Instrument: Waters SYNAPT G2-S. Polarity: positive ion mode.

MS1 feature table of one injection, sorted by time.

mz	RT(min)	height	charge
133.101	6.22	2.9e3	-
399.200	6.22	2.3e3	-
251.180	6.22	2.3e3	-
149.133	6.22	2.1e3	-
379.173	6.22	1.9e3	-
141.070	6.22	1.8e3	-
527.245	6.22	1.8e3	-
169.102	6.22	1.6e3	-
350.240	6.22	1.4e3	-
397.255	6.22	1.4e3	-
191.143	6.22	9.8e2	-
259.132	6.28	3.0e3	-
535.250	6.28	2.9e3	-
363.216	6.28	2.8e3	-
171.117	6.28	2.5e3	-
261.147	6.28	2.5e3	-
213.164	6.28	2.5e3	-
309.167	6.28	2.3e3	-
325.198	6.28	2.3e3	-
281.136	6.28	2.3e3	-
129.069	6.28	1.9e3	-
157.101	6.28	1.8e3	-
317.137	6.28	1.6e3	-
137.060	6.28	1.6e3	-
239.163	6.28	1.6e3	-
185.133	6.28	1.6e3	-
197.132	6.28	1.4e3	-
251.163	6.28	1.2e3	-
323.147	6.28	1.1e3	-
401.214	6.34	2.8e3	-
339.178	6.34	2.0e3	-
311.183	6.34	1.5e3	-
468.192	6.34	1.4e3	-
179.106	6.34	1.3e3	-
499.251	6.34	9.4e2	-
256.214	6.34	7.9e2	-
351.214	6.42	3.1e3	-
283.151	6.42	2.9e3	-
130.050	6.42	2.9e3	-
247.169	6.42	2.9e3	-
441.172	6.42	2.8e3	-
249.110	6.42	2.6e3	-
265.141	6.42	2.4e3	-
479.188	6.42	2.3e3	-
297.181	6.42	2.2e3	-
381.189	6.42	2.2e3	-
409.183	6.42	2.1e3	-
231.175	6.42	2.1e3	-
163.112	6.42	2.0e3	-
175.112	6.42	1.8e3	-
497.233	6.42	1.8e3	-
315.178	6.42	1.8e3	-
249.185	6.42	1.7e3	-
214.987	6.42	1.5e3	-
333.167	6.42	1.3e3	-
287.163	6.42	1.1e3	-
361.163	6.42	1.1e3	-
279.122	6.42	1.0e3	-
389.193	6.42	9.0e2	-
118.065	6.48	2.8e3	-
277.177	6.48	2.8e3	-
323.183	6.48	2.8e3	-
337.162	6.48	2.7e3	-
197.081	6.48	2.4e3	-
249.148	6.48	2.1e3	-
395.205	6.48	1.9e3	-
295.188	6.48	1.8e3	-
189.128	6.48	1.7e3	-
397.185	6.48	1.6e3	-
413.216	6.48	1.6e3	-
377.194	6.48	1.6e3	-
259.168	6.48	1.6e3	-
229.158	6.48	8.4e2	-
553.260	6.57	2.6e3	-
391.209	6.57	2.5e3	-
303.157	6.57	1.9e3	-
177.091	6.57	1.9e3	-
443.189	6.57	1.7e3	-
305.136	6.57	1.7e3	-
335.182	6.57	1.5e3	-
175.148	6.57	1.5e3	-
333.205	6.57	1.1e3	-
301.075	6.57	1.0e3	-
125.986	6.57	8.1e2	-
275.162	6.62	2.7e3	-
365.194	6.62	2.6e3	-
433.184	6.62	2.2e3	-
203.143	6.62	2.0e3	-
531.217	6.62	1.7e3	-
411.200	6.62	1.3e3	-
417.225	6.62	9.8e2	-
151.076	6.71	3.1e3	-
539.280	6.71	2.0e3	-
267.157	6.71	1.9e3	-
307.188	6.71	1.9e3	-
291.157	6.71	1.8e3	-
348.218	6.71	1.8e3	-
407.204	6.71	1.7e3	-
129.067	6.71	1.3e3	-
543.315	6.71	1.0e3	-
379.210	6.71	1.0e3	-
331.189	6.71	8.4e2	-
373.199	6.71	7.9e2	-
215.106	6.77	3.2e3	-
363.177	6.77	2.9e3	-
179.143	6.77	2.8e3	-
257.227	6.77	2.7e3	-
267.123	6.77	2.6e3	-
353.193	6.77	2.2e3	-
318.173	6.77	1.9e3	-
409.219	6.77	1.7e3	-
261.184	6.77	1.5e3	-
351.178	6.77	1.5e3	-
519.255	6.77	1.4e3	-
427.228	6.77	1.4e3	-
451.229	6.77	1.1e3	-
435.236	6.77	9.0e2	-
395.240	6.83	2.9e3	-
535.214	6.83	2.9e3	-
137.133	6.83	2.7e3	-
509.234	6.83	2.7e3	-
375.178	6.83	2.4e3	-
521.270	6.83	2.4e3	-
349.198	6.83	2.3e3	-
193.122	6.83	2.1e3	-
309.204	6.83	2.1e3	-
439.229	6.83	2.0e3	-
303.196	6.83	1.8e3	-
507.219	6.83	1.8e3	-
467.223	6.83	1.7e3	-
319.190	6.83	1.5e3	-
419.239	6.83	1.4e3	-
347.185	6.83	1.4e3	-
375.214	6.83	1.4e3	-
337.199	6.83	1.3e3	-
329.173	6.83	1.1e3	-
291.195	6.83	6.8e2	-
283.242	6.91	2.6e3	-
317.175	6.91	2.3e3	-
463.228	6.91	8.9e2	-
567.277	6.97	1.8e3	-
509.271	6.97	1.6e3	-
377.229	7.05	2.8e3	-
353.247	7.05	2.1e3	-
523.286	7.05	2.0e3	-
301.215	7.05	1.7e3	-
163.149	7.05	1.6e3	-
339.268	7.05	1.4e3	-
277.216	7.05	1.4e3	-
319.225	7.05	1.2e3	-
453.245	7.05	9.5e2	-
469.278	7.05	6.4e2	-
366.263	7.11	2.3e3	-
487.251	7.11	1.5e3	-
371.165	7.11	1.4e3	-
493.239	7.11	9.2e2	-
194.118	7.11	7.8e2	-
467.259	7.11	5.4e2	-
273.146	7.11	5.0e2	-
491.261	7.19	2.6e3	-
383.168	7.19	1.8e3	-
337.234	7.19	1.3e3	-
455.264	7.19	1.2e3	-
267.194	7.19	1.2e3	-
245.155	7.19	6.6e2	-
347.221	7.19	5.6e2	-
339.179	7.25	2.3e3	-
525.231	7.25	1.4e3	-
483.257	7.25	9.0e2	-
513.208	7.25	6.2e2	-
135.081	7.25	5.2e2	-
197.917	7.25	5.1e2	-
156.890	7.25	3.7e2	-
495.256	7.30	2.0e3	-
100.957	7.30	1.5e3	-
240.232	7.30	9.6e2	-
481.277	7.30	5.1e2	-
321.242	7.30	4.4e2	-
519.290	7.30	3.5e2	-
139.988	7.38	2.7e3	-
141.984	7.38	1.3e3	-
441.185	7.38	1.2e3	-
347.182	7.38	4.0e2	-
193.130	7.38	3.0e2	-
110.009	7.38	2.9e2	-
345.206	7.44	5.0e2	-
397.184	7.44	4.8e2	-
495.290	7.44	3.7e2	-
537.302	7.52	3.0e3	-
405.225	7.52	2.4e3	-
245.080	7.52	1.5e3	-
285.146	7.52	8.9e2	-
505.275	7.52	8.1e2	-
515.260	7.52	6.3e2	-
575.503	7.52	3.4e2	-
350.254	7.58	2.9e3	-
323.183	7.58	1.4e3	-
239.091	7.58	4.5e2	-
311.126	7.58	4.1e2	-
136.048	7.58	3.8e2	-
205.158	7.58	3.6e2	-
359.224	7.58	2.7e2	-
291.191	7.58	2.6e2	-
491.260	7.66	1.3e3	-
423.232	7.66	4.5e2	-
214.918	7.66	4.3e2	-
329.229	7.72	1.7e3	-
219.175	7.72	1.2e3	-
293.173	7.72	1.1e3	1
144.992	7.72	6.7e2	-
488.278	7.72	5.8e2	-
507.288	7.72	5.2e2	-
187.150	7.72	3.8e2	-
220.935	7.72	3.5e2	-
311.181	7.72	3.2e2	-
153.067	7.72	1.7e2	-
421.219	7.77	1.5e3	-
443.200	7.77	1.3e3	-
330.207	7.77	8.2e2	-
117.960	7.77	7.8e2	-
195.088	7.77	2.6e2	-
143.959	7.77	1.9e2	-
115.964	7.85	1.6e3	-
251.164	7.85	8.7e2	-
112.967	7.85	4.1e2	-
195.121	7.85	3.4e2	-
123.091	7.85	3.0e2	-
271.168	7.85	2.6e2	-
337.235	7.91	1.4e3	-
305.210	7.91	7.2e2	-
249.148	7.91	2.7e2	-
253.141	7.99	3.2e3	-
237.146	7.99	1.2e3	-
143.981	7.99	2.9e2	-
351.213	8.05	1.2e3	-
259.167	8.05	1.1e3	-
436.347	8.05	8.7e2	-
315.178	8.05	3.0e2	-
331.215	8.05	2.4e2	-
133.974	8.05	2.2e2	-
333.201	8.05	2.2e2	-
367.246	8.13	1.0e3	-
286.310	8.13	9.6e2	-
325.199	8.13	6.0e2	-
375.215	8.13	5.8e2	-
175.133	8.13	4.9e2	-
148.087	8.13	4.0e2	-
146.980	8.13	3.6e2	-
125.071	8.13	1.8e2	-
385.178	8.18	2.2e3	1
249.183	8.18	1.5e3	-
124.965	8.18	1.2e3	-
383.312	8.18	3.3e2	-
271.188	8.24	1.9e3	-
165.991	8.24	5.3e2	-
100.510	8.24	4.2e2	-
301.163	8.24	2.8e2	-
109.076	8.24	1.8e2	-
329.209	8.32	4.3e2	-
102.955	8.32	3.9e2	-
349.180	8.32	2.8e2	-
278.900	8.32	2.7e2	-
178.122	8.32	2.2e2	-
321.202	8.38	9.5e2	-
233.078	8.38	4.1e2	-
225.110	8.38	3.5e2	-
110.072	8.38	3.4e2	-
174.082	8.38	3.0e2	-
263.198	8.46	2.3e3	-
230.141	8.46	5.9e2	-
216.923	8.46	3.5e2	-
156.043	8.51	3.3e2	-
684.401	8.59	1.3e3	-
727.423	8.59	8.6e2	-
607.383	8.65	3.0e3	-
279.193	8.65	2.6e3	-
293.209	8.65	7.6e2	-
833.468	8.65	4.8e2	-
277.215	8.71	2.6e3	-
500.299	8.71	2.1e3	-
648.367	8.71	1.4e3	-
221.139	8.71	1.0e3	-
694.429	8.71	1.0e3	-
177.112	8.71	9.7e2	-
133.086	8.71	8.3e2	-
232.129	8.71	5.9e2	-
789.446	8.71	5.8e2	-
657.365	8.79	6.5e2	-
541.314	8.85	1.0e3	-
349.234	8.85	5.5e2	-
242.847	8.85	3.1e2	-
228.232	8.93	1.8e3	-
166.084	8.93	1.3e3	-
550.430	8.93	1.2e3	1
226.159	8.93	7.4e2	-
431.280	8.93	5.7e2	-
371.276	8.99	2.0e3	-
226.951	8.99	2.0e3	-
184.889	8.99	1.8e3	-
291.230	8.99	1.8e3	-
848.765	8.99	1.6e3	-
362.926	8.99	9.3e2	-
383.185	8.99	4.7e2	-
619.437	9.07	1.7e3	-
321.241	9.07	1.4e3	-
343.222	9.07	1.0e3	-
363.250	9.13	2.0e3	-
301.075	9.13	1.1e3	-
201.073	9.13	8.5e2	-
832.755	9.13	7.7e2	1
430.913	9.13	6.5e2	-
315.230	9.13	6.2e2	-
663.465	9.13	5.9e2	-
736.520	9.13	4.3e2	-
549.486	9.19	2.5e3	1
531.385	9.19	1.1e3	-
523.471	9.19	1.0e3	-
376.320	9.19	9.7e2	-
307.224	9.19	9.1e2	-
577.370	9.19	5.4e2	-
664.524	9.19	3.6e2	-
306.248	9.19	3.4e2	-
831.741	9.27	2.1e3	1
487.360	9.27	1.9e3	1
551.503	9.27	1.3e3	-
589.428	9.27	7.8e2	-
844.685	9.27	7.8e2	-
174.082	9.27	6.0e2	-
145.105	9.27	6.0e2	-
220.112	9.27	5.9e2	-
281.052	9.27	5.3e2	-
308.207	9.27	4.5e2	-
252.876	9.27	4.4e2	-
187.094	9.27	4.1e2	-
177.113	9.27	3.9e2	-
179.118	9.27	2.9e2	-
338.341	9.27	2.8e2	-
103.956	9.33	1.7e3	-
362.303	9.33	1.1e3	-
333.278	9.33	1.1e3	-
545.400	9.33	9.2e2	-
817.664	9.33	6.9e2	-
282.222	9.33	6.7e2	-
622.469	9.33	5.8e2	-
231.121	9.33	5.0e2	-
285.204	9.33	4.5e2	-
280.097	9.33	3.1e2	-
132.077	9.33	3.1e2	-
291.157	9.33	3.0e2	-
258.279	9.33	2.9e2	-
395.240	9.33	2.8e2	-
136.049	9.33	2.7e2	-
337.198	9.33	1.7e2	-
843.683	9.40	1.5e3	1
261.131	9.40	1.2e3	-
114.066	9.40	1.2e3	-
123.092	9.40	1.2e3	-
187.126	9.40	1.1e3	-
144.983	9.40	1.1e3	-
158.964	9.40	1.0e3	-
236.167	9.40	9.6e2	-
315.178	9.40	8.3e2	-
317.136	9.40	6.4e2	-
307.188	9.40	6.0e2	-
691.499	9.40	5.6e2	-
215.089	9.40	5.5e2	-
157.084	9.40	4.7e2	-
221.115	9.40	3.7e2	-
287.147	9.40	3.4e2	-
265.141	9.40	3.2e2	-
257.101	9.40	3.1e2	-
299.112	9.40	2.7e2	-
207.099	9.40	2.6e2	-
135.092	9.40	2.6e2	-
172.112	9.40	2.3e2	-
665.515	9.40	2.3e2	-
120.081	9.40	2.3e2	-
215.126	9.46	2.8e3	-
171.149	9.46	1.7e3	-
122.096	9.46	1.3e3	-
199.181	9.46	9.6e2	-
327.230	9.46	7.7e2	-
239.089	9.46	7.6e2	-
319.260	9.46	7.6e2	-
414.269	9.46	7.6e2	-
138.103	9.46	7.5e2	-
796.738	9.46	6.3e2	-
441.297	9.46	6.1e2	-
218.108	9.46	6.1e2	-
407.277	9.46	5.9e2	-
230.249	9.46	5.5e2	-
285.131	9.46	5.4e2	-
325.198	9.46	5.3e2	-
233.078	9.46	5.2e2	-
393.298	9.46	5.0e2	-
175.132	9.46	4.8e2	-
317.120	9.46	4.2e2	-
152.118	9.46	4.0e2	-
245.136	9.46	3.8e2	-
149.083	9.46	3.7e2	-
